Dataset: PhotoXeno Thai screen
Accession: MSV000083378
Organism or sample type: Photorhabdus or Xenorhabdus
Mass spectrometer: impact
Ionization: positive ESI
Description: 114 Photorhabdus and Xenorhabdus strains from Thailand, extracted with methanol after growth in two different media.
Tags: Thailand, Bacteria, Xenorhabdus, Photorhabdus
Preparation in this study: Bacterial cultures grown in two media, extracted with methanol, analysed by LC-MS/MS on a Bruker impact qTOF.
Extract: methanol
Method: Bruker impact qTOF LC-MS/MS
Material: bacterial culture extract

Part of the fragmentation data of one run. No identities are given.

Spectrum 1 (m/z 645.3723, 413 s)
124.079	49
133.085	100
144.076	50
146.092	32
155.100	32
166.089	47
177.113	47
221.137	30
261.158	57
282.116	43
304.100	55
367.138	32
369.180	51
392.253	89

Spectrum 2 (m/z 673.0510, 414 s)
102.067	16
124.079	15
133.086	57
144.076	15
155.098	15
166.090	23
177.112	31
221.139	21
233.165	26
261.160	54
282.117	16
389.150	16
392.254	100
393.257	20

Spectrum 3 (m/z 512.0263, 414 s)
102.067	42
124.080	46
133.085	100
146.093	34
155.099	33
168.107	16
177.112	59
190.120	7
199.125	24
221.138	28
227.125	47
228.129	8
243.152	8
265.164	11

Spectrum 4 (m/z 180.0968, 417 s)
101.002	5
103.053	54
104.057	9
105.045	5
120.080	100
121.065	7
121.084	11

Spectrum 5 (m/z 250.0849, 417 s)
103.053	13
120.080	100
121.083	11

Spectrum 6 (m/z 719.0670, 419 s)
102.067	22
124.080	37
133.085	100
144.077	30
166.090	36
177.112	60
188.105	25
199.125	21
210.117	24
221.138	40
232.130	31
265.165	19
304.099	49
719.072	30

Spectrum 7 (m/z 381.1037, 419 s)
118.064	36
120.079	27
132.045	17
144.044	52
145.075	34
152.106	30
156.045	20
215.121	18
217.061	22
249.104	35
261.127	100
288.140	17
304.099	49
363.099	29

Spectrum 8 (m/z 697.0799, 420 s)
102.067	24
124.080	38
133.085	100
134.088	22
155.097	21
168.107	20
177.112	63
190.120	19
210.116	14
221.139	37
232.130	31
243.151	23
304.096	19
416.197	18

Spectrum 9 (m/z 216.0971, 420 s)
115.053	95
116.058	12
128.061	100
129.068	40
142.065	41
143.085	98
144.088	11
152.062	8
153.069	18
154.066	9
155.062	10
168.081	12
169.088	8
170.097	52

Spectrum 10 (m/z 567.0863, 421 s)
102.066	39
124.080	45
133.085	100
146.093	29
155.099	36
166.088	14
168.107	16
177.112	61
190.120	7
199.125	26
221.138	32
243.151	14
265.164	15
284.128	28

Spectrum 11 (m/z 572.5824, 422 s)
102.066	32
124.080	45
133.085	100
144.077	21
146.093	30
155.098	30
166.090	25
168.107	16
177.112	63
188.103	20
199.125	26
221.139	30
243.151	14
265.164	14

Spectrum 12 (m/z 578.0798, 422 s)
102.067	42
117.090	7
124.080	46
133.085	100
144.076	8
146.093	35
155.099	33
166.090	8
168.107	17
177.112	65
199.125	28
221.138	32
243.152	17
265.165	17

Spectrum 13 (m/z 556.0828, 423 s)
102.067	49
124.080	48
133.086	100
144.076	15
146.094	43
155.099	37
168.107	17
177.112	67
199.125	21
221.139	37
272.126	89
273.128	24
304.099	20
306.110	39

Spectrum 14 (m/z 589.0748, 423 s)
102.066	36
124.080	43
133.085	100
144.077	10
146.093	32
155.099	37
166.090	11
168.107	17
177.112	64
199.125	27
221.139	33
243.152	16
265.165	15
306.111	38

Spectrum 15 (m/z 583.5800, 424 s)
102.066	35
124.080	44
133.085	100
144.077	21
146.093	27
155.099	30
166.089	18
168.107	16
177.112	61
188.103	13
199.125	24
221.138	33
243.151	13
265.165	14

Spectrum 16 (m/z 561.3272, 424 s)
102.066	53
124.080	63
133.086	100
144.077	16
146.093	40
155.098	46
166.089	15
168.107	22
177.112	56
188.104	21
199.126	21
221.138	19
284.127	23
313.250	18

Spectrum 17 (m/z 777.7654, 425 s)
117.089	22
131.070	19
133.085	100
144.077	42
166.089	38
177.112	37
188.105	19
199.128	21
210.117	18
221.137	15
243.152	23
254.141	21
401.150	16
777.770	33

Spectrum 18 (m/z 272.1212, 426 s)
100.075	100
101.078	6
116.049	8
143.060	47
144.062	6
144.081	7
210.102	26
212.107	10
214.088	9
238.099	16
270.124	7

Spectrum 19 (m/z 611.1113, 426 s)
102.066	32
124.080	43
133.085	100
144.077	9
146.093	28
155.099	34
166.090	9
168.107	14
177.112	61
190.120	7
199.125	21
221.138	28
243.151	15
265.164	15

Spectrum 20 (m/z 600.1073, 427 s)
102.066	39
117.090	9
124.080	41
133.085	100
146.093	32
155.098	35
168.107	16
177.112	62
190.120	8
199.125	28
221.139	31
243.152	18
265.165	17
309.191	8

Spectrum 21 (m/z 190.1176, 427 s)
100.930	18
103.053	24
107.050	43
110.059	100
115.054	26
128.062	36
129.071	18
132.079	26
135.043	18
143.082	23
150.090	27
163.087	66
176.109	19
188.107	35

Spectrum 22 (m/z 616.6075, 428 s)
102.067	29
124.080	41
133.085	100
144.076	21
146.093	30
155.099	30
166.090	21
168.108	15
177.112	55
188.103	18
199.125	21
210.116	14
221.139	34
243.152	11

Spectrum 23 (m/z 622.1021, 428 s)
102.066	32
124.080	44
133.085	100
146.093	32
155.099	30
166.090	10
168.107	16
177.112	68
188.103	10
199.125	26
221.139	34
243.151	17
265.165	17
309.190	8

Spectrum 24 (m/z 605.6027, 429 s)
102.066	31
124.080	48
133.086	100
144.076	14
146.093	23
155.099	35
166.091	20
168.106	15
177.112	52
188.104	15
199.125	21
210.115	12
221.139	38
243.151	19

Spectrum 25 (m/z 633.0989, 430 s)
102.066	34
124.080	44
133.085	100
144.076	10
146.093	30
155.099	28
168.107	18
177.112	65
190.119	10
199.125	28
221.138	33
243.152	20
265.165	16
309.191	9

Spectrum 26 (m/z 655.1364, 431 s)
102.066	30
124.080	37
133.085	100
144.076	11
146.093	29
155.098	33
166.090	14
168.107	16
177.112	64
188.103	11
199.126	21
221.138	33
243.151	16
265.164	17

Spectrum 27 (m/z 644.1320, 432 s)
102.066	29
124.080	37
133.085	100
144.076	12
146.093	30
155.099	35
166.089	11
168.107	16
177.112	65
188.103	11
199.125	28
221.139	40
243.151	22
265.165	19

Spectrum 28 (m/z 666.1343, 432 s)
102.066	26
124.080	37
133.085	100
144.076	11
146.093	27
155.098	32
166.090	16
168.107	15
177.112	62
188.103	11
199.125	22
221.138	30
243.151	14
265.165	14

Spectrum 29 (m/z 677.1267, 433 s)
102.066	27
124.080	39
133.085	100
146.093	25
155.098	28
166.090	19
168.107	13
177.112	59
188.103	17
199.125	21
221.138	33
243.152	15
265.165	15
677.130	13

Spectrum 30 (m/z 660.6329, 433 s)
102.066	29
124.080	39
133.085	100
146.093	24
155.099	29
166.090	23
168.107	14
177.112	62
188.103	17
199.125	26
210.116	15
221.138	29
243.153	15
265.165	17
